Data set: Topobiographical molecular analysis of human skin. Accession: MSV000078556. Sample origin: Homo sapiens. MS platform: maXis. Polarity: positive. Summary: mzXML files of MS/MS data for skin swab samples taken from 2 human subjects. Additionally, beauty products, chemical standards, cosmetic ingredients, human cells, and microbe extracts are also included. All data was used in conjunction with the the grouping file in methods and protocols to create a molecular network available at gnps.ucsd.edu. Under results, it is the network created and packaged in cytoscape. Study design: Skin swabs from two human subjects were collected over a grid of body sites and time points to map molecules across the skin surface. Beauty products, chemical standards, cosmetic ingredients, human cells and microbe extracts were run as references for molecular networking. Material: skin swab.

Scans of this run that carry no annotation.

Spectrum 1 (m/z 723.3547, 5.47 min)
strong (>30%): 337.1042
medium (5-30%): 409.2005 339.2478 338.1083
weak (<5%): 646.3112 592.3289 588.2762 582.3600 578.3033 564.6960 441.2302 410.2070 345.2043 332.1817 285.1827 267.1613 225.1667 193.0704 161.1336 125.0531 107.0858 95.0469

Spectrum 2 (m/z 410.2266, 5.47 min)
strong (>30%): 408.2843 349.1335 317.1923 307.1442 276.1328 272.0710 267.1450 243.8817 240.1639 239.1636 238.1439 227.1070 226.0566 219.9761 207.2159 191.1470 179.0416 161.1285 149.0968 149.0677 142.9801 103.9510

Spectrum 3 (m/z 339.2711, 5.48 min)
strong (>30%): 337.1053
medium (5-30%): 159.9747
weak (<5%): 337.2068 315.1575 277.1745 267.2068 253.2186 247.1464 213.0983 212.0771 209.0401 197.0382 157.9719 154.9875 151.1186 137.0963 135.9487 113.9764 109.1053 106.0534 97.9638 95.0856

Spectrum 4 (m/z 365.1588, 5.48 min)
strong (>30%): 347.2156 321.0401 317.0804 311.2519 295.2408 268.1598 267.1613 244.1022 243.0955 227.0471 223.1812 193.1257 161.1336 109.0637

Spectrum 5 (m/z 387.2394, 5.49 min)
strong (>30%): 237.1461 191.1062
medium (5-30%): 339.2191 254.2414 251.0528 247.1212 238.1471 234.1172 215.0791 193.1200 193.0979 192.1136 183.0945 173.0950 160.0853 147.1151 145.0667 135.0766 131.0855 119.0907 116.0594 107.0466

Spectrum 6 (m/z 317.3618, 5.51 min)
strong (>30%): 149.0608
medium (5-30%): 301.0575 298.3094 285.0442 280.1147 263.1306 262.2573 259.1243 258.9835 254.2033 244.0771 211.1320 197.1553 192.0081 178.9697 151.0632 150.0632 141.1660 130.0586 123.1160 111.1142 105.0324

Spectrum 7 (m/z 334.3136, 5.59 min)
strong (>30%): 149.0589 105.0345
medium (5-30%): 325.1244 300.2734 299.2533 281.2483 264.2347 253.2533 232.0956 222.0746 159.9721 151.0940 150.0653 126.0920 104.8467

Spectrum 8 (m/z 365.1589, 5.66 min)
strong (>30%): 363.1566
medium (5-30%): 349.2112 347.1707 341.1441 333.2076 331.2653 318.6717 307.1578 299.6879 279.2003 251.0622 243.0975 215.0237 193.0785 175.0970 165.0766 149.0627 95.9677

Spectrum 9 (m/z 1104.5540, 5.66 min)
strong (>30%): 1101.5669 1100.5397 1100.4353 1045.5333 923.8001 781.0591 565.1396 483.2452 444.1076 423.1685 379.1283 365.2100 363.1422 323.1556 299.0550 277.1676 217.0898 195.1060 155.0723 144.0589 133.1019 129.0674

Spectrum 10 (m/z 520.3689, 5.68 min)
strong (>30%): 184.0731 125.0011 104.1065
medium (5-30%): 517.3821 502.3297 501.3262 467.3474 440.2991 393.2124 346.1678 323.1522 221.1125 209.1492 185.0772 168.0865 163.0760 149.0385 147.0549 133.1009 121.1024 105.0341 98.9827

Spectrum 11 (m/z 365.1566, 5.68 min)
strong (>30%): 363.1670 319.1618 301.1767 286.1598 273.1969 237.0345 231.1667 227.1399 210.1164 209.0993 149.0215 144.0876

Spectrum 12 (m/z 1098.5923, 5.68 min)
strong (>30%): 899.5549 579.1974 434.2211 389.1779 261.1381 217.1100 191.0314 173.0824 156.0739 155.0694
medium (5-30%): 1081.5035 805.1534 555.8158 433.2522 433.2018 387.1166 355.1661 245.8540 215.0646 147.1176 131.0832 121.0992

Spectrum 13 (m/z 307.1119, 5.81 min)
strong (>30%): 291.1962 165.0901 163.0745
medium (5-30%): 292.2002 271.1829 263.2017 259.1244 253.1616 245.1918 243.0501 231.1153 227.0949 217.1309 189.1346 171.0987 164.0794 153.0929 135.0789 109.0990 109.0658 105.0334 99.0816

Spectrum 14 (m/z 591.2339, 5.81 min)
strong (>30%): 307.0933
medium (5-30%): 589.4116 589.3523 589.3083 588.4003 571.3294 566.2811 534.0089 516.0380 454.7246 309.0979 308.0959 277.1776 229.1428 227.1189 209.1550 206.8754 196.8568 160.9846 135.0368 111.1163 105.0301

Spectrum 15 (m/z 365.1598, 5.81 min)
strong (>30%): 363.2507 313.6661 307.0973 306.1448 300.1357 287.2437 244.2045 243.0983 205.0777

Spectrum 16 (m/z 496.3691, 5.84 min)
strong (>30%): 493.3278 306.2213 240.1576 206.1240 184.0715 181.1172 171.1809 124.9990 115.0486 109.0637 104.1052
medium (5-30%): 488.8867 488.2363 417.1577 369.2029 347.1857 315.8176 302.7556 215.1346 186.0793 171.0587 135.0761

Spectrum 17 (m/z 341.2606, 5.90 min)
strong (>30%): 163.0751 105.0320
medium (5-30%): 303.1930 301.2112 281.3139 175.1015 169.0390 164.0739 138.0875 123.0873 106.0362
weak (<5%): 249.2546

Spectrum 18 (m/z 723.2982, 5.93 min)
strong (>30%): 385.2687 381.1087
medium (5-30%): 606.8700 551.3346 512.2422 512.1028 501.3351 441.2257 430.5170 384.1270 383.1078 382.1152 379.3182 365.1429 355.6946 337.2082 246.1221 165.0562 161.1360 139.0797 125.0969 105.0341

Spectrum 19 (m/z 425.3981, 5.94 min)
strong (>30%): 323.3135 322.3099
medium (5-30%): 423.3035 324.3166 177.1339
weak (<5%): 366.1415 365.1252 355.2554 343.0931 341.1258 273.1804 265.2536 216.1300 215.0208 202.1273 181.0904 179.0175 172.1159 163.0698 160.1330 128.0732 99.0512

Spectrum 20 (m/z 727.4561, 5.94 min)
strong (>30%): 385.2681
medium (5-30%): 386.2694 382.1137 381.1187 365.1336 196.0929
weak (<5%): 709.4164 690.7333 591.7720 554.7708 521.7668 438.6984 388.2826 383.1078 243.1740 226.0175 209.1606 195.0505 193.1255 181.1145 163.1003 138.0920

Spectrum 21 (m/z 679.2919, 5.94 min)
strong (>30%): 365.1359 338.1065 337.1045
medium (5-30%): 677.3340 676.2732 662.9486 619.2897 553.1424 489.1767 471.7285 425.3348 385.2718 377.2184 366.1378 339.1109 335.2213 313.1626 277.1524 93.0666
weak (<5%): 366.1871 253.0982 202.0341

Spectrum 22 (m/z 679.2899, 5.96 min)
strong (>30%): 365.1363 337.1047
medium (5-30%): 677.4092 664.3723 640.2840 622.6882 588.3334 483.3282 441.2129 437.9116 366.1356 338.1087 276.1226 261.0384 214.1412 201.0941 197.1301 191.1083 178.1168 171.1366 149.0991 133.0962

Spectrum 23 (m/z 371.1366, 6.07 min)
strong (>30%): 163.0746 105.0332
medium (5-30%): 368.1376 360.0460 311.0587 310.0917 308.1028 303.0081 297.0368 295.0426 293.0249 272.0085 249.0250 231.1666 196.9766 194.9672 190.9941 189.1072 181.0120 164.0795 150.9791 117.0747

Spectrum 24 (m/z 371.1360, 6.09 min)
strong (>30%): 163.0751 105.0328
medium (5-30%): 369.1117 315.0501 311.0518 310.0976 309.0916 297.9833 295.0459 293.0309 253.0117 251.0118 245.1468 194.9922 190.9947 166.0154 164.0787 151.0011 132.9839 107.0836 106.0342 103.0488

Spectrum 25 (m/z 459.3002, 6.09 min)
strong (>30%): 191.1057 135.0809
medium (5-30%): 414.0746 338.0410 328.0611 324.1671 323.1629 311.0495 310.2120 310.0505 309.2079 236.1353 235.1301 234.1020 193.1184 192.1100 173.0965 167.9834 163.0735 120.0687 117.0675 105.0329

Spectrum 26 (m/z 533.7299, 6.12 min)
strong (>30%): 362.1279
medium (5-30%): 521.1462 504.1396 503.1371 400.1152 399.1113 381.1000 363.1293 163.0751 105.0335
weak (<5%): 531.3632 522.1554 505.1415 382.1069 364.1239 301.1124 240.0869 197.0112 164.0788 160.9901

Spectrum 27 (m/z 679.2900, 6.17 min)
strong (>30%): 365.1366 337.1035
medium (5-30%): 367.1480 366.1364 338.1094
weak (<5%): 643.4165 631.3958 591.2693 530.6740 491.3338 483.3112 472.7310 433.0494 381.1558 344.1661 339.1118 337.2072 294.1724 233.1781 230.0858 187.1085 105.0341

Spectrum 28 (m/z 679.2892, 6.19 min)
strong (>30%): 365.1371 337.1026
medium (5-30%): 676.2503 665.4388 660.5347 638.3086 521.3718 477.7368 463.2688 461.9346 461.6526 457.0889 366.1427 351.2613 335.1412 323.2057 297.1739 297.1190 247.2430 247.0993 215.1666 107.0466

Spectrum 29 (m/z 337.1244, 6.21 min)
strong (>30%): 335.1264
medium (5-30%): 335.1888 311.1361 298.1517 295.1643 263.1953 241.0675 237.9813 231.2091 221.9621 201.0351 145.0223 127.1122 125.1295 114.1377

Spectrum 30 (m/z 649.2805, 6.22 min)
strong (>30%): 337.1046 336.1272 335.1252
medium (5-30%): 617.8958 569.2311 365.1509 341.1885 339.1035 338.1085 321.2396 273.1707 257.1632 231.1305 182.0013 147.0983
weak (<5%): 645.4122 614.3801 297.2423 236.0500 197.0159 165.1278 147.1176
